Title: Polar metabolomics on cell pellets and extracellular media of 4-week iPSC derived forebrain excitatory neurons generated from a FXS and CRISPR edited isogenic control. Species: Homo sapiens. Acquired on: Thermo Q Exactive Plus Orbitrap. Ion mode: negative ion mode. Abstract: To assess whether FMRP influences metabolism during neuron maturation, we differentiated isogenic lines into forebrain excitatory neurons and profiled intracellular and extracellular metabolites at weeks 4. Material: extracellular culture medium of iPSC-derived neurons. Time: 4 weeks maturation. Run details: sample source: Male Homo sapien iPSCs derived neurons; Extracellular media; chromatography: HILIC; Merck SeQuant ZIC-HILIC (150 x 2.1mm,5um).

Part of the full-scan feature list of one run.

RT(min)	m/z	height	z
3.20	101.060	1.5e6	-
3.25	126.935	6.9e5	-
3.25	128.932	4.5e5	-
3.27	129.055	1.2e6	-
3.29	188.092	6.5e5	-
3.42	183.066	5.4e5	-
3.51	91.029	1.5e6	-
3.51	130.040	8.4e5	-
3.56	94.979	2.1e6	-
3.56	89.023	9.7e5	-
3.61	87.044	5.7e6	-
3.68	87.044	5.7e6	1
3.73	168.066	1.8e6	1
3.73	150.055	4.6e5	-
3.76	106.040	9.1e6	-
3.85	174.076	1.3e6	1
3.97	112.050	5.0e5	-
4.05	94.979	2.3e6	-
4.05	166.053	1.3e6	-
4.19	106.040	9.3e6	-
4.22	87.007	7.4e5	-
4.41	107.035	6.5e6	1
4.41	83.024	3.8e6	-
4.41	132.056	3.2e6	-
4.41	145.051	3.2e6	1
4.41	91.029	2.4e6	-
4.41	131.035	2.0e6	-
4.41	105.045	1.5e6	1
4.41	118.040	1.4e6	-
4.41	121.051	1.3e6	-
4.41	130.040	1.3e6	-
4.41	136.051	1.2e6	1
4.48	218.103	2.5e6	1
4.60	106.040	1.1e7	-
4.60	166.053	1.1e6	-
4.70	132.056	3.2e6	-
4.70	76.969	5.5e5	-
4.77	111.019	7.2e5	-
4.77	416.098	4.9e5	-
4.80	94.979	3.2e6	-
4.80	408.142	1.0e6	1
4.80	279.039	4.7e5	-
4.80	164.063	4.2e5	-
4.82	220.101	1.2e6	-
4.82	243.062	1.0e6	1
4.82	237.124	9.2e5	-
4.84	164.071	9.2e7	1
4.84	147.044	3.8e6	-
4.84	351.133	2.1e6	1
4.85	338.037	1.4e6	-
4.87	106.040	1.2e7	-
4.87	180.066	5.7e5	-
4.89	204.064	4.2e5	-
4.99	106.040	1.7e7	1
4.99	107.035	7.0e6	-
4.99	83.024	4.9e6	1
4.99	132.056	3.5e6	-
4.99	89.023	3.0e6	-
4.99	92.024	1.8e6	-
4.99	148.051	1.6e6	-
4.99	136.051	1.4e6	-
4.99	81.044	1.3e6	1
4.99	82.040	1.2e6	-
4.99	108.019	6.8e5	-
4.99	93.008	6.6e5	-
4.99	116.024	4.8e5	-
5.01	328.046	1.6e6	1
5.03	135.030	1.6e6	1
5.08	89.023	3.7e7	-
5.08	172.957	1.4e6	-
5.08	154.946	4.5e5	-
5.11	187.041	1.2e6	1
5.13	130.040	1.2e6	1
5.13	133.051	1.1e6	-
5.15	89.023	3.8e7	1
5.15	118.040	1.5e6	1
5.18	116.071	1.3e6	-
5.23	103.039	7.7e5	-
5.25	146.965	1.2e6	-
5.30	131.090	1.5e6	1
5.30	136.051	1.1e6	-
5.32	121.051	1.1e6	1
5.39	76.969	6.6e5	-
5.40	411.057	1.3e6	1
5.42	196.072	1.6e6	1
5.46	434.172	2.1e6	1
5.49	237.115	4.8e5	-
5.54	132.056	3.1e6	-
5.54	145.051	2.6e6	-
5.54	114.055	1.8e6	-
5.54	79.955	1.6e6	-
5.54	122.975	1.3e6	-
5.54	82.028	8.8e5	-
5.54	82.040	7.5e5	-
5.54	93.033	5.0e5	-
5.56	237.091	3.7e8	1
5.56	475.191	2.6e7	1
5.56	128.034	2.4e7	1
5.56	89.023	3.0e6	-
5.56	238.090	1.9e6	-
5.56	76.969	7.5e5	-
5.56	259.074	1.0e6	1
5.58	79.955	1.9e6	-
5.58	235.076	7.4e5	-
5.61	130.086	1.0e8	1
5.61	237.068	7.2e5	-
5.63	114.055	1.7e6	-
5.63	107.035	1.3e6	-
5.63	237.118	5.7e5	-
5.63	237.207	4.6e5	-
5.68	130.040	1.4e6	-
5.68	79.955	7.9e5	-
5.70	83.024	3.1e6	-
5.70	136.051	1.1e6	-
5.77	107.035	6.7e6	-
5.77	83.024	3.5e6	-
5.77	148.043	2.7e6	-
5.77	497.173	3.3e6	1
5.77	411.057	2.1e6	1
5.79	203.082	1.4e7	1
5.82	463.164	7.4e5	1
5.87	91.029	2.6e6	-
5.87	225.064	5.8e5	1
5.89	146.045	4.2e5	-
5.91	137.035	6.7e5	-
6.06	106.040	1.3e7	-
6.06	107.035	6.7e6	-
6.18	106.040	1.3e7	-
6.18	166.054	1.2e6	-
6.25	83.024	3.7e6	1
6.25	151.025	2.7e6	1
6.25	92.024	1.7e6	1
6.25	108.019	8.4e5	-
6.25	99.019	7.3e5	-
6.32	186.113	5.6e5	-
6.37	106.040	2.0e7	1
6.37	107.035	9.5e6	1
6.37	132.056	4.7e6	1
6.37	145.051	4.4e6	-
6.37	91.029	3.3e6	1
6.37	131.035	3.0e6	1
6.37	118.040	2.3e6	1
6.37	121.051	2.3e6	-
6.37	157.051	2.2e6	-
6.37	120.056	2.2e6	-
6.37	130.040	2.1e6	1
6.37	171.067	2.0e6	1
6.37	105.045	1.9e6	1
6.37	134.035	1.9e6	-
6.37	133.051	1.9e6	-
6.37	136.051	1.6e6	1
6.37	159.067	1.6e6	-
6.37	150.066	1.3e6	-
6.37	186.078	1.3e6	-
6.37	147.067	1.3e6	1
6.37	90.008	1.3e6	-
6.37	172.062	1.0e6	-
6.37	144.056	9.5e5	-
6.37	198.078	9.1e5	-
6.37	187.062	8.9e5	1
6.37	177.077	8.5e5	-
6.37	202.073	8.2e5	-
6.37	149.046	8.1e5	-
6.37	146.071	7.5e5	-
6.37	146.035	7.0e5	-
6.37	173.046	6.9e5	-
6.37	173.082	6.8e5	-
6.37	116.024	6.6e5	-
6.37	216.089	6.5e5	1
6.37	161.046	6.5e5	-
6.37	210.078	6.4e5	-
6.37	119.024	6.3e5	-
6.37	190.073	6.0e5	-
6.37	108.055	5.8e5	-
6.37	225.089	5.8e5	1
6.37	230.104	5.8e5	1
6.37	213.089	5.8e5	-
6.37	158.046	5.7e5	-
6.37	255.133	5.6e5	-
6.37	201.078	5.3e5	-
6.37	135.055	5.3e5	-
6.37	214.073	5.2e5	-
6.37	185.083	5.1e5	-
6.37	117.020	5.0e5	-
6.37	183.067	4.8e5	-
6.37	200.094	4.8e5	-
6.37	155.035	4.8e5	-
6.37	156.056	4.7e5	-
6.37	89.013	4.6e5	-
6.37	228.089	4.5e5	-
6.37	161.082	4.4e5	-
6.37	147.030	4.3e5	-
6.37	119.060	4.3e5	-
6.37	196.062	4.2e5	-
6.37	203.093	4.2e5	-
6.37	211.073	4.2e5	-
6.37	120.019	4.2e5	-
6.37	212.094	4.1e5	-
6.42	116.071	6.4e7	1
6.42	311.169	4.6e5	-
6.54	306.120	1.1e6	1
6.54	340.104	4.6e5	-
6.56	94.979	6.2e6	-
6.58	251.101	5.6e5	1
6.61	220.101	1.1e6	1
6.61	154.946	8.3e5	-
6.61	204.089	5.6e5	-
6.63	106.040	1.9e7	-
6.63	91.029	3.2e6	-
6.63	122.035	2.1e6	-
6.63	163.062	1.9e6	-
6.63	136.051	1.8e6	-
6.63	133.051	1.8e6	-
6.63	76.969	1.2e6	-
6.63	189.078	1.0e6	-
6.63	121.040	1.0e6	-
6.63	160.051	8.2e5	-
6.63	93.008	8.0e5	-
6.63	184.062	6.5e5	-
6.63	96.055	4.7e5	-
6.63	164.046	4.7e5	-
6.63	191.057	4.4e5	-
6.66	114.055	7.2e7	1
6.66	105.018	4.2e5	-
6.70	237.124	6.7e5	-
6.73	180.066	1.7e7	1
6.73	383.123	2.2e6	1
6.73	354.032	1.4e6	1
6.73	405.105	4.2e5	1
6.75	106.040	1.5e7	-
6.75	91.029	2.5e6	-
6.75	170.996	4.3e5	-
6.77	202.048	1.2e6	-
6.82	91.029	2.2e6	-
6.94	154.946	8.7e5	-
6.99	106.040	1.2e7	-
6.99	172.957	2.3e6	-
7.01	135.029	2.4e6	1
7.04	83.024	3.4e6	1
7.04	136.051	1.4e6	1
7.13	91.029	2.7e6	-
7.23	80.916	6.4e5	-
7.23	78.918	5.2e5	-
7.28	135.029	2.6e6	1
7.28	293.176	9.3e5	1
7.30	106.040	1.1e7	-
7.30	163.839	6.0e5	-
7.30	165.040	5.9e5	-
7.30	164.839	5.5e5	-
7.30	165.837	5.4e5	-
7.33	208.934	4.1e6	-
7.33	210.931	1.8e6	-
7.33	162.842	7.0e5	-
7.33	209.934	4.4e5	-
7.35	232.925	1.7e6	-
7.35	286.912	1.6e6	-
7.35	312.909	1.3e6	1
7.35	330.919	1.0e6	1
7.35	288.909	6.7e5	-
7.35	276.932	6.2e5	-
7.35	336.899	4.6e5	1
7.35	258.921	7.4e5	-
7.37	292.104	5.7e6	1
7.37	130.888	4.5e6	1
7.37	128.891	3.6e6	1
7.37	92.927	2.4e6	-
7.37	96.969	2.4e6	-
7.37	94.924	1.7e6	-
7.37	162.838	8.9e5	-
7.37	160.841	8.4e5	-
7.37	198.954	6.9e5	-
7.40	106.040	9.9e6	-
7.40	98.966	8.5e5	-
7.42	285.046	7.6e6	1
7.42	284.049	1.9e6	-
7.42	207.068	1.1e6	-
7.42	363.023	9.7e5	1
7.45	217.048	2.9e7	1
7.45	181.071	6.9e6	1
7.45	142.050	6.3e5	-
7.47	371.137	7.7e5	1
7.49	197.807	8.0e5	-
7.49	195.810	6.1e5	-
7.49	199.805	4.1e5	-
7.59	136.051	1.2e6	-
7.66	300.130	9.7e5	1
7.71	281.073	4.0e5	-
7.74	400.132	6.7e5	1
7.76	118.050	5.4e7	1
7.76	259.091	6.4e6	1
7.76	74.023	4.1e6	1
7.76	292.017	2.1e6	-
7.76	91.029	2.0e6	-
7.76	72.008	8.0e5	-
7.76	298.115	5.6e5	1
7.78	195.050	5.3e5	-
7.78	203.028	4.7e5	-
7.81	165.040	1.3e6	1
7.83	120.056	1.3e6	-
7.83	136.051	1.2e6	-
7.83	92.024	1.1e6	-
7.88	130.050	2.7e6	1
7.88	295.103	1.5e6	1
7.95	88.039	2.2e6	1
7.97	154.061	2.3e7	1
7.97	93.045	5.2e5	-
7.98	331.114	1.6e6	1
8.00	172.957	1.2e6	-
8.00	176.043	9.6e5	1
8.00	154.946	4.4e5	-
8.04	91.029	1.9e6	-
8.04	120.056	1.2e6	1
8.04	136.051	1.1e6	-
8.07	132.056	2.6e6	-
8.10	322.114	1.5e6	1
8.16	145.061	3.8e7	1
8.16	193.035	1.3e7	1
8.16	313.113	3.5e6	1
8.16	127.050	3.1e6	1
8.16	167.043	1.0e6	-
8.16	113.023	8.9e5	-
8.16	124.006	5.7e5	-
8.16	175.024	4.1e5	-
8.19	128.034	3.3e6	1
8.24	487.179	4.3e6	1
8.26	113.034	4.8e5	-
8.26	117.020	4.3e5	-
8.28	91.029	2.4e6	-
8.28	131.045	1.5e6	1
8.28	136.051	1.4e6	1
8.29	496.179	1.5e6	1
8.31	107.035	6.3e6	-
8.31	341.109	3.4e6	1
8.31	161.045	8.0e5	-
8.31	473.163	7.3e5	1
8.31	404.105	5.6e5	1
8.33	188.056	5.2e5	-
8.40	176.043	4.9e5	-
8.43	136.051	1.1e6	-
8.50	104.034	8.9e6	-
8.55	446.152	4.4e5	-
8.57	104.034	1.7e7	1
8.57	231.060	2.9e6	1
8.57	74.023	1.8e6	-
8.57	281.087	1.4e6	1
8.57	278.001	1.0e6	-
8.57	151.062	6.8e5	-
8.62	174.040	1.1e7	1
8.62	130.050	8.9e5	-
8.64	114.018	4.0e5	-
8.74	91.029	2.5e6	-
8.74	136.043	4.1e5	-
8.84	106.040	8.2e6	-
8.86	172.957	2.1e6	-
8.93	154.946	7.4e5	-
9.00	136.051	1.7e6	-
9.03	130.040	1.7e6	-
9.03	225.089	4.4e5	1
9.12	109.040	5.5e6	-
9.12	83.024	4.2e6	-
9.12	82.028	1.8e6	-
9.12	81.044	1.5e6	-
9.12	123.055	1.3e6	-
9.12	124.051	1.2e6	-
9.12	82.040	9.9e5	-
9.12	173.082	7.0e5	-
9.12	138.066	6.8e5	-
9.12	111.055	6.6e5	-
9.12	125.035	6.3e5	-
9.12	97.039	5.8e5	-
9.12	112.039	5.7e5	-
9.12	111.019	5.5e5	-
9.12	134.071	4.8e5	-
9.15	106.040	1.6e7	-
9.15	145.051	4.2e6	-
9.15	132.056	4.0e6	1
9.15	91.029	2.9e6	-
9.15	148.051	2.4e6	-
9.15	131.035	2.3e6	1
9.15	118.040	2.0e6	-
9.15	120.056	2.0e6	1
9.15	136.051	1.9e6	-
9.15	157.051	1.9e6	1
9.15	121.051	1.8e6	-
9.15	163.062	1.7e6	1
9.15	150.066	1.4e6	1
9.15	147.067	1.2e6	-
9.15	121.040	1.1e6	1
9.15	189.078	9.6e5	-
9.15	160.051	8.7e5	-
9.15	172.062	8.2e5	-
9.15	177.077	7.8e5	-
9.15	146.035	7.3e5	-
9.15	198.078	7.2e5	-
9.15	214.073	5.5e5	-
9.15	210.078	4.7e5	-
9.15	213.089	4.6e5	-
9.15	185.083	4.4e5	-
9.15	174.067	4.2e5	-
9.15	183.067	4.1e5	-
